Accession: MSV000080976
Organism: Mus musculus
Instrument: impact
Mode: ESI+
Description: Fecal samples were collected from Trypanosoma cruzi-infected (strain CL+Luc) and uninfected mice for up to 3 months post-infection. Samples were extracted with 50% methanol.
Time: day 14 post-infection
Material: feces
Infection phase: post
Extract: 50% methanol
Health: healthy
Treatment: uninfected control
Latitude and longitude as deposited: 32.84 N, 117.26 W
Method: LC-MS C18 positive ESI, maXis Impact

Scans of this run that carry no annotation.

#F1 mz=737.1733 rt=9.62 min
# mz	abundance
89.0632	0.466
99.0853	0.631
115.0789	0.517
117.0951	1.000
133.0900	0.558
157.1263	0.608
175.1355	0.807
389.2438	0.448
447.2857	0.345
563.3800	0.459
637.4149	0.374
682.7832	0.749
683.1163	0.546
683.4384	0.449
683.7820	0.362
696.4705	0.356
734.1477	0.418
735.4973	0.368

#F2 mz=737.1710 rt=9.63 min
# mz	abundance
87.0488	0.359
89.0643	0.343
99.0850	0.603
115.0802	0.500
117.0958	1.000
133.0898	0.665
157.1250	0.648
175.1372	0.718
177.1172	0.499
389.2493	0.360
438.2900	0.359
682.7792	0.882
683.1143	0.709
683.4434	0.636
683.7803	0.343
688.1202	0.347
734.1248	0.351
735.4766	0.405

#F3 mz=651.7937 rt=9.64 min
# mz	abundance
117.0954	0.465
133.0907	0.225
157.1255	0.324
175.1358	0.321
389.2536	0.347
447.2927	0.427
454.2868	0.274
505.3348	0.251
648.4356	0.499
648.6882	0.538
648.7594	0.931
648.9410	0.537
649.0930	0.922
649.1896	0.231
649.4296	0.747
649.7614	0.299
649.9244	0.525
650.1729	1.000

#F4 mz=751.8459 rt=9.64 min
# mz	abundance
99.0849	0.664
108.0903	0.489
115.0791	0.630
117.0949	1.000
157.1262	0.646
175.1368	0.972
177.1162	0.451
233.1785	0.841
389.2507	0.461
447.2947	0.416
467.3119	0.353
505.3379	0.444
563.3806	0.455
697.4552	0.471
697.7959	0.527
737.1570	0.493
737.5052	0.464
750.0035	0.421

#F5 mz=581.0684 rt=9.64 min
# mz	abundance
79.0689	0.441
108.0895	0.350
115.0793	0.517
117.0586	0.289
117.0947	1.000
175.1366	0.563
331.2130	0.304
347.2058	0.297
389.2565	0.468
390.2612	0.331
405.2523	0.392
477.3058	0.433
505.3387	0.734
561.3620	0.369
563.3786	0.407
564.3877	0.403

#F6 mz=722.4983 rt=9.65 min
# mz	abundance
87.0491	0.427
89.0635	0.464
99.0858	0.379
115.0807	0.566
117.0944	0.925
133.0898	0.413
157.1255	0.495
175.1351	1.000
233.1768	0.526
667.7866	0.325
668.1107	0.589
668.4415	0.408
668.7734	0.323
673.4498	0.452
674.1166	0.392
719.4736	0.646
719.7961	0.346
720.4742	0.327

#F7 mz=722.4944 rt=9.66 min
# mz	abundance
89.0634	0.469
99.0845	0.699
115.0797	0.405
117.0958	1.000
133.0895	0.774
157.1266	0.491
175.1360	0.829
177.1164	0.472
233.1767	0.487
389.2377	0.428
667.7896	0.471
668.1064	0.654
668.4357	0.647
673.7811	0.414
719.4619	0.681
719.7064	0.405
719.7960	0.392
720.4592	0.434

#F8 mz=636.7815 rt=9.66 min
# mz	abundance
117.0944	0.481
133.0886	0.235
175.1354	0.398
313.1985	0.261
345.2085	0.220
389.2539	0.492
403.2508	0.324
432.2753	0.357
435.2590	0.221
447.2937	0.476
461.2900	0.287
490.3170	0.218
505.3309	0.233
563.3719	0.214
634.0822	0.814
634.4176	1.000
634.7538	0.679
635.0834	0.296

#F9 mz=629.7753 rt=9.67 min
# mz	abundance
87.0485	0.145
99.0843	0.118
108.0903	0.141
117.0951	0.260
157.1250	0.138
175.1353	0.191
233.1784	0.124
377.2196	0.105
389.2514	0.109
391.2328	0.098
435.2573	0.099
447.2939	0.147
493.3019	0.115
505.3402	0.112
626.6749	0.182
626.9190	0.148
627.9094	0.816
628.1588	1.000

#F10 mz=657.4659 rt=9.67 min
# mz	abundance
87.0502	0.120
117.0942	0.172
157.1260	0.099
175.1364	0.164
233.1759	0.116
313.2014	0.124
389.2507	0.206
447.2952	0.230
505.3327	0.218
512.3264	0.099
563.3785	0.179
621.4155	0.145
653.4226	0.104
653.7604	0.385
654.0974	1.000
654.4331	0.680
654.7674	0.234
655.0995	0.102

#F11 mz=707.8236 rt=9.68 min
# mz	abundance
87.0482	0.613
89.0633	0.379
99.0847	0.686
115.0792	0.556
117.0947	0.996
133.0889	0.655
157.1269	0.440
175.1357	1.000
233.1760	0.369
389.2501	0.366
403.2448	0.324
447.2955	0.406
563.3738	0.361
653.4345	0.377
653.7625	0.366
704.7816	0.666
705.1205	0.563
705.4494	0.508

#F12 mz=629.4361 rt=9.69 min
# mz	abundance
87.0482	0.437
99.0838	0.225
115.0804	0.228
117.0953	0.464
157.1255	0.207
175.1361	0.356
377.2150	0.249
389.2503	0.356
435.2592	0.205
447.2934	0.322
493.2939	0.193
505.3346	0.190
563.3759	0.235
621.4167	0.252
626.4195	0.229
626.6759	0.271
626.9237	0.235
627.9088	1.000

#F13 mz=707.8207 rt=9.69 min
# mz	abundance
87.0494	0.780
89.0636	0.509
99.0845	0.566
115.0789	0.516
117.0948	1.000
133.0885	0.591
157.1263	0.453
175.1365	0.990
177.1166	0.342
233.1777	0.508
363.1982	0.342
505.3258	0.340
609.3785	0.364
653.4255	0.578
654.0902	0.351
658.7737	0.340
681.4417	0.431
705.1136	0.319

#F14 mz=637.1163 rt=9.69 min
# mz	abundance
117.0939	0.810
133.0885	0.503
175.1366	0.612
319.1759	0.367
371.2434	0.377
377.2159	0.452
380.2507	0.341
389.2508	0.736
403.2509	0.446
432.2762	0.359
447.2930	0.723
461.2933	0.359
490.3167	0.342
634.0804	0.822
634.4145	1.000
634.7491	0.481
635.1549	0.349
635.4126	0.516

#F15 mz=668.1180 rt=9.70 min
# mz	abundance
87.0482	0.373
99.0849	0.288
117.0947	0.800
133.0911	0.303
157.1251	0.385
175.1367	0.499
349.1826	0.310
389.2527	0.631
447.2918	1.000
505.3279	0.537
563.3765	0.392
621.4218	0.399
644.0922	0.595
644.4396	0.729
644.7668	0.288
665.9589	0.540
666.2127	0.775
666.4554	0.457

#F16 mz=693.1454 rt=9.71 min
# mz	abundance
87.0494	0.514
99.0843	0.502
108.0904	0.334
115.0798	0.379
117.0942	1.000
133.0883	0.464
157.1251	0.652
175.1370	0.483
177.1147	0.364
233.1784	0.545
405.2453	0.297
447.2880	0.321
535.3445	0.310
690.1132	0.300
690.4557	0.507
690.7839	0.283
690.9758	0.300
691.4708	0.531

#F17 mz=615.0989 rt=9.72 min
# mz	abundance
87.0490	0.568
99.0847	0.299
108.0902	0.646
115.0797	0.563
117.0950	1.000
137.1112	0.395
157.1247	0.580
175.1353	0.738
233.1776	0.466
333.1893	0.442
389.2541	0.636
391.2333	0.520
447.2934	0.697
449.2678	0.357
463.2856	0.426
505.3346	0.845
507.3209	0.291
563.3793	0.505

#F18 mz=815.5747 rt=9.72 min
# mz	abundance
115.0798	0.420
117.0946	0.881
157.1236	0.416
175.1365	0.699
186.1268	0.545
233.1759	0.535
389.2521	0.529
447.2927	0.579
505.3337	0.520
563.3767	0.441
621.4176	0.448
679.4579	0.462
764.5294	0.688
764.8624	0.484
812.8920	0.784
813.2245	1.000
813.5582	0.747
813.8950	0.444

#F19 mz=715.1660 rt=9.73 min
# mz	abundance
99.0843	0.494
115.0783	0.472
117.0939	0.613
157.1262	0.571
175.1368	0.499
389.2513	0.601
447.2890	0.458
491.2999	0.628
505.3322	0.470
659.1052	0.585
692.7956	0.753
693.1279	0.850
693.4665	0.694
711.7860	0.568
712.1260	0.864
712.4610	1.000
712.8004	0.872
713.1323	0.531

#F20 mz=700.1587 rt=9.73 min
# mz	abundance
87.0495	0.262
115.0802	0.215
117.0947	0.613
133.0895	0.394
157.1260	0.306
175.1353	0.245
505.3370	0.259
644.0952	0.621
644.4312	0.539
644.7647	0.436
678.4542	0.269
696.7213	0.359
697.0990	0.270
697.4517	0.986
697.7026	0.291
697.7913	1.000
698.1215	0.750
698.4569	0.660

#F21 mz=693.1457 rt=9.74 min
# mz	abundance
87.0489	0.425
99.0844	0.377
115.0787	0.411
117.0947	1.000
133.0891	0.449
157.1245	0.438
175.1370	0.543
177.1169	0.291
393.2131	0.287
417.2627	0.384
447.2949	0.364
453.2851	0.290
505.3351	0.302
638.7600	0.352
639.0857	0.290
639.4092	0.287
651.4272	0.298
690.1110	0.297

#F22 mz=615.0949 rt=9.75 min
# mz	abundance
87.0495	0.367
99.0834	0.287
108.0900	0.353
117.0952	0.822
157.1251	0.575
175.1357	0.460
233.1785	0.307
313.2026	0.387
331.2121	0.328
333.1908	0.295
371.2446	0.327
389.2520	0.533
391.2318	0.527
447.2930	1.000
449.2774	0.385
505.3346	0.613
563.3794	0.572
603.4041	0.309

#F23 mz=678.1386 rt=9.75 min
# mz	abundance
87.0494	0.243
108.0899	0.176
115.0796	0.225
117.0944	0.442
133.0891	0.263
157.1266	0.247
175.1359	0.339
233.1767	0.209
389.2532	0.192
419.2623	0.175
447.2932	0.233
674.4536	0.350
674.7090	0.184
675.4341	0.821
675.6900	1.000
675.9401	0.913
676.1942	0.677
676.4456	0.288

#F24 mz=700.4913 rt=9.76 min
# mz	abundance
115.0791	0.344
117.0949	0.716
157.1248	0.392
175.1374	0.490
440.2682	0.458
447.2939	0.560
469.2878	0.352
498.3123	0.384
505.3337	0.510
644.1000	0.395
644.4301	0.431
678.1156	0.446
678.4543	0.716
679.4559	0.356
697.4509	1.000
697.7861	0.788
698.1238	0.640
698.4561	0.398

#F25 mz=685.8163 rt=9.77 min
# mz	abundance
87.0494	0.294
115.0790	0.279
117.0952	0.608
133.0888	0.290
157.1248	0.272
175.1360	0.413
349.1841	0.269
389.2454	0.529
447.2814	0.641
483.3066	0.281
505.3185	0.322
563.3696	0.298
629.4207	0.361
629.7542	0.409
682.7786	1.000
683.1107	0.882
683.4492	0.903
683.7828	0.502

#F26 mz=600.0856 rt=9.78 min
# mz	abundance
87.0498	0.438
99.0851	0.472
108.0911	0.805
115.0787	0.670
117.0953	1.000
157.1265	0.509
166.1311	0.331
175.1360	0.475
233.1788	0.467
331.2084	0.346
347.2043	0.332
371.2451	0.375
389.2499	0.555
405.2450	0.527
447.2948	0.590
505.3366	0.564
521.3281	0.338
563.3806	0.430

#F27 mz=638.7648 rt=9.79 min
# mz	abundance
87.0480	0.437
115.0788	0.456
117.0946	1.000
133.0905	0.408
157.1256	0.386
175.1364	0.554
233.1771	0.395
374.2284	0.313
380.2478	0.404
389.2494	0.968
447.2862	0.447
487.3218	0.299
505.3295	0.424
563.3757	0.483
614.7347	0.360
615.0792	0.455
636.9376	0.621
637.1894	0.925

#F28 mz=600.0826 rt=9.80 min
# mz	abundance
87.0486	0.660
99.0843	0.538
108.0911	0.471
115.0806	0.439
117.0948	0.943
137.1109	0.381
175.1357	0.357
313.2040	0.423
331.2101	0.597
371.2388	0.357
389.2515	0.693
405.2496	0.718
447.2951	1.000
448.2993	0.317
453.2926	0.332
463.2899	0.364
505.3331	0.806
563.3784	0.585

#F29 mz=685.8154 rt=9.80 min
# mz	abundance
117.0951	1.000
175.1372	0.676
233.1762	0.485
360.2142	0.502
389.2452	0.898
418.2556	0.470
447.2877	0.986
476.2967	0.516
505.3257	0.704
563.3699	0.656
621.4115	0.498
663.4442	0.676
663.7776	0.666
664.1136	0.505
679.4587	0.459
682.7820	0.623
683.1151	0.666
683.4468	0.577

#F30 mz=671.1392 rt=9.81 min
# mz	abundance
117.0945	1.000
133.0892	0.407
175.1362	0.412
313.1992	0.377
389.2523	0.448
396.2443	0.379
447.2935	0.597
454.2834	0.318
483.3094	0.370
505.3386	0.368
512.3273	0.408
563.3782	0.319
653.4163	0.373
667.7388	0.356
668.1039	0.799
668.4388	0.936
668.7706	0.549
669.1072	0.408

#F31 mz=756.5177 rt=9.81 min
# mz	abundance
99.0847	0.466
117.0947	0.773
157.1255	0.580
175.1376	0.559
233.1788	0.521
380.2459	0.509
389.2520	0.574
409.2674	1.000
438.2905	0.928
438.7939	0.514
447.2950	0.675
467.3105	0.989
467.8132	0.640
496.3307	0.958
496.8330	0.511
505.3340	0.528
525.3530	0.807
583.3965	0.486

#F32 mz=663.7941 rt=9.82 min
# mz	abundance
87.0491	0.646
89.0648	0.377
99.0849	0.502
108.0903	0.493
117.0953	1.000
133.0902	0.544
157.1266	0.534
175.1354	0.760
177.1159	0.344
233.1791	0.421
389.2521	0.613
447.2913	0.646
479.2832	0.330
537.3301	0.329
563.3794	0.457
595.3653	0.312
621.4164	0.430
653.4115	0.335

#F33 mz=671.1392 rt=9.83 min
# mz	abundance
87.0492	0.419
117.0957	1.000
133.0898	0.422
157.1248	0.409
175.1365	0.764
313.2017	0.396
389.2534	0.744
425.2670	0.394
447.2936	0.743
454.2839	0.508
483.3054	0.395
505.3336	0.516
541.3452	0.415
621.4192	0.555
668.1039	0.655
668.4351	0.863
668.7701	0.664
669.1099	0.465

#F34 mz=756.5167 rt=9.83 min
# mz	abundance
117.0943	0.554
157.1260	0.426
175.1359	0.465
186.1280	0.345
380.2499	0.572
389.2507	0.370
409.2663	0.818
438.2902	1.000
438.7909	0.561
447.2937	0.612
467.3109	0.797
467.8125	0.426
496.3342	0.623
496.8329	0.577
525.3549	0.536
525.8543	0.509
554.3752	0.433
702.4592	0.368

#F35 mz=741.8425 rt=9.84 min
# mz	abundance
87.0498	0.542
89.0634	0.263
99.0826	0.330
115.0799	0.486
117.0954	1.000
133.0894	0.334
157.1252	0.409
175.1366	0.821
233.1782	0.322
367.2216	0.301
447.2789	0.328
687.4557	0.520
687.7864	0.364
688.1207	0.264
693.1311	0.257
693.4626	0.275
738.4763	0.304
739.4944	0.621

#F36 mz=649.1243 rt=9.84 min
# mz	abundance
87.0487	0.522
99.0849	0.307
108.0916	0.377
115.0799	0.332
117.0947	1.000
133.0910	0.292
157.1261	0.525
166.1321	0.291
175.1357	0.806
233.1775	0.291
377.2210	0.243
389.2529	0.343
391.2336	0.308
447.2979	0.446
493.3017	0.250
505.3356	0.428
621.4211	0.287
647.4449	0.388

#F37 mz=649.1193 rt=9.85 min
# mz	abundance
87.0483	0.401
99.0845	0.551
108.0900	0.342
115.0785	0.262
117.0949	1.000
133.0900	0.291
157.1255	0.466
175.1357	0.447
233.1779	0.406
371.2442	0.273
377.2177	0.399
389.2518	0.339
391.2296	0.269
405.2455	0.247
435.2602	0.279
447.2936	0.487
505.3337	0.326
563.3742	0.324

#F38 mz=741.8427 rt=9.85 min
# mz	abundance
87.0488	0.227
99.0838	0.292
115.0786	0.472
117.0953	1.000
133.0897	0.507
157.1243	0.488
175.1369	0.797
177.1193	0.361
233.1782	0.242
461.2897	0.201
490.3155	0.211
687.4564	0.526
687.7866	0.531
688.1231	0.327
738.1543	0.206
739.2585	0.304
739.4971	0.459
739.7678	0.208

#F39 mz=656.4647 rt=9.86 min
# mz	abundance
99.0839	0.321
117.0956	0.551
175.1358	0.369
389.2520	0.554
403.2524	0.331
409.2714	0.290
432.2721	0.403
447.2924	0.660
461.2932	0.385
505.3359	0.347
519.3338	0.366
653.4268	1.000
653.6773	0.900
653.7651	0.434
653.9308	0.731
654.1008	0.404
654.1818	0.387
654.4333	0.393

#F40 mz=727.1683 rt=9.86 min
# mz	abundance
89.0634	0.510
99.0850	0.638
115.0791	0.538
117.0961	1.000
133.0885	0.952
157.1272	0.549
175.1354	0.683
233.1794	0.488
389.2502	0.386
468.3009	0.410
672.7751	0.801
673.1100	0.636
678.1201	0.484
678.4465	0.572
723.4801	0.669
724.1350	0.528
724.4644	0.535
725.4738	0.566

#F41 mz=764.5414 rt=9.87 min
# mz	abundance
117.0949	0.701
389.2537	0.440
409.2683	0.480
438.2917	0.552
447.2950	0.583
467.3134	0.439
505.3355	0.532
679.4630	0.545
707.8033	0.466
712.1448	0.551
712.4786	0.750
712.8134	0.555
737.5034	0.455
741.4905	0.687
741.8261	1.000
742.1672	0.748
761.1613	0.470
761.4944	0.502

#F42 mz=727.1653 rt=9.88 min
# mz	abundance
87.0482	0.495
89.0642	0.445
115.0788	0.399
117.0945	1.000
133.0901	0.728
157.1261	0.412
175.1372	0.700
177.1156	0.405
233.1756	0.631
377.2168	0.367
447.2905	0.402
505.3333	0.371
672.7761	0.705
673.1128	0.762
695.4632	0.401
723.4871	0.527
724.4839	0.436
725.4641	0.392

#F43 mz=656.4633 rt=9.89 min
# mz	abundance
117.0954	0.577
133.0899	0.379
175.1370	0.408
233.1776	0.381
389.2530	0.552
403.2540	0.461
432.2738	0.566
447.2961	0.959
461.2960	0.556
490.3133	0.483
505.3363	0.518
563.3766	0.482
653.4272	1.000
653.6782	0.497
653.9299	0.409
654.1007	0.523
654.1773	0.474
654.4308	0.411

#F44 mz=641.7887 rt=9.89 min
# mz	abundance
99.0850	0.421
115.0795	0.434
117.0949	0.994
157.1265	0.434
175.1369	0.587
313.2029	0.437
389.2552	0.629
391.2335	0.554
410.2597	0.615
438.2882	0.458
439.2819	0.800
447.2939	1.000
468.3019	0.691
497.3217	0.464
505.3388	0.500
638.7570	0.658
639.0880	0.827
639.4202	0.671

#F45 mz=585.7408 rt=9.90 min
# mz	abundance
175.1380	0.466
373.2378	0.636
389.2495	1.000
402.2603	0.422
447.2990	0.728
448.3026	0.490
505.3333	0.534
549.3620	0.422
563.3796	0.757
582.3944	0.529
583.8942	0.456
584.1248	0.408

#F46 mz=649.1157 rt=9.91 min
# mz	abundance
87.0490	0.413
99.0844	0.496
115.0789	0.560
117.0944	0.981
157.1247	0.528
175.1365	0.524
186.1278	0.400
371.2420	0.381
389.2528	0.609
391.2321	0.501
438.2901	0.523
439.2833	0.542
447.2951	1.000
497.3210	0.448
505.3362	0.637
563.3777	0.406
621.4186	0.675
647.4499	0.447

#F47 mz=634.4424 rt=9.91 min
# mz	abundance
87.0491	0.226
99.0847	0.195
115.0771	0.156
117.0953	0.335
175.1364	0.333
233.1769	0.145
389.2552	0.169
391.2337	0.182
447.2953	0.288
449.2746	0.159
505.3363	0.219
563.3823	0.171
621.4179	0.180
631.4134	0.547
631.6644	1.000
631.9129	0.681
632.1663	0.408
632.4159	0.232

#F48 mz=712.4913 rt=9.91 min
# mz	abundance
99.0845	0.599
115.0796	0.462
117.0945	1.000
133.0899	0.697
157.1263	0.690
175.1378	0.755
233.1782	0.519
255.1562	0.433
391.2343	0.415
419.2648	0.417
447.2901	0.508
505.3320	0.419
658.1063	0.433
658.4313	0.717
709.4706	0.526
710.2344	0.599
710.4673	0.673
710.7288	0.714

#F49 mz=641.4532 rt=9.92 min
# mz	abundance
117.0946	0.692
175.1376	0.559
177.1170	0.399
351.2299	0.395
371.2442	0.425
380.2493	0.414
389.2516	0.868
391.2350	0.552
409.2723	0.417
410.2624	0.494
438.2881	0.504
439.2822	0.562
447.2952	1.000
449.2754	0.426
468.3013	0.569
497.3226	0.545
505.3384	0.673
639.4216	0.546

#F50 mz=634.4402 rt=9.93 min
# mz	abundance
99.0851	0.324
108.0896	0.255
117.0947	0.482
157.1269	0.198
175.1361	0.397
233.1780	0.212
389.2531	0.406
409.2690	0.224
446.2894	0.188
447.2933	0.481
505.3369	0.303
563.3804	0.308
621.4209	0.183
631.4171	0.830
631.6616	1.000
631.9178	0.439
632.1654	0.380
632.4185	0.185

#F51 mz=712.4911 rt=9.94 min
# mz	abundance
87.0489	0.514
99.0836	0.720
115.0805	0.583
117.0942	1.000
133.0901	0.525
157.1245	0.695
175.1361	0.809
177.1168	0.391
389.2520	0.489
419.2650	0.362
447.2879	0.420
505.3362	0.539
563.3629	0.384
658.0962	0.368
709.4687	0.393
710.4877	0.525
710.7325	0.387
710.9776	0.424

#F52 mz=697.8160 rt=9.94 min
# mz	abundance
87.0502	0.129
99.0854	0.166
108.0894	0.158
115.0792	0.176
117.0951	0.271
133.0906	0.153
157.1259	0.264
175.1374	0.292
361.2226	0.154
377.2158	0.131
419.2627	0.125
447.2965	0.165
694.7875	0.140
695.2299	0.269
695.4689	0.306
695.7264	0.240
695.9716	0.614
696.2200	1.000

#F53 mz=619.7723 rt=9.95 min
# mz	abundance
87.0486	0.523
99.0847	0.452
108.0903	0.603
115.0785	0.456
117.0950	1.000
137.1112	0.299
157.1251	0.449
175.1379	0.804
233.1754	0.343
389.2540	0.556
405.2482	0.410
447.2910	0.731
448.2995	0.415
463.2898	0.415
505.3366	0.556
540.0049	0.433
563.3757	0.497
616.6575	0.359

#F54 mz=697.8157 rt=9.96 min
# mz	abundance
87.0491	0.316
99.0848	0.227
108.0907	0.251
115.0801	0.356
117.0953	0.481
133.0904	0.266
157.1255	0.337
175.1369	0.360
447.2966	0.353
505.3355	0.224
563.3718	0.281
651.4301	0.232
665.4445	0.227
695.2292	0.320
695.4720	0.416
695.7267	0.379
695.9738	0.750
696.2231	1.000

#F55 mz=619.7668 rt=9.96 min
# mz	abundance
87.0492	0.374
99.0842	0.280
108.0898	0.467
115.0796	0.383
117.0949	1.000
157.1266	0.385
175.1370	0.696
347.2072	0.307
361.2219	0.266
389.2521	0.714
405.2482	0.334
419.2625	0.280
447.2956	0.871
505.3364	0.669
521.3357	0.345
540.0087	0.395
563.3756	0.323
616.6510	0.316

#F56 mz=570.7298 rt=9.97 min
# mz	abundance
117.0944	0.950
184.8945	0.669
283.2842	0.544
371.2468	0.487
389.2543	0.575
433.2787	0.481
447.2921	1.000
467.3124	0.662
487.3368	0.525
563.3829	0.750

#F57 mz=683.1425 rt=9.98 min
# mz	abundance
99.0838	0.412
108.0895	0.401
117.0947	0.770
157.1270	0.420
175.1371	0.522
233.1775	0.436
389.2480	0.344
447.2971	0.485
563.3740	0.440
621.4210	0.377
651.4288	0.379
679.4545	0.920
679.6970	1.000
679.9500	0.446
680.1096	0.353
680.4655	0.622
680.7252	0.455
681.4518	0.404

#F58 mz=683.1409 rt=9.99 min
# mz	abundance
87.0495	0.310
99.0855	0.618
108.0904	0.520
115.0799	0.542
117.0962	1.000
157.1264	0.336
175.1373	0.740
233.1794	0.362
447.2936	0.632
505.3349	0.498
621.4234	0.363
679.4552	0.945
679.6945	0.939
679.9501	0.457
680.4636	0.494
680.7224	0.476
680.9736	0.325
681.2235	0.329

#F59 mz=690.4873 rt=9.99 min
# mz	abundance
117.0961	0.916
133.0899	0.617
157.1250	0.475
175.1377	0.825
389.2514	0.630
396.2425	0.521
425.2662	0.489
447.2958	0.778
483.3048	0.700
505.3337	0.554
512.3290	0.446
634.0960	1.000
634.4303	0.814
634.7651	0.521
687.4545	0.922
687.7878	0.872
688.1218	0.713
688.4529	0.600

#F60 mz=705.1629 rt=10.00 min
# mz	abundance
117.0961	0.635
175.1367	0.713
349.1862	0.483
389.2505	0.694
409.2698	0.456
418.2566	0.531
447.2820	0.773
476.3009	0.475
505.3277	0.538
563.3705	0.542
621.4149	0.437
679.4582	0.468
682.7944	0.821
683.1306	1.000
683.4606	0.915
702.1245	0.644
702.8000	0.531
703.1345	0.437
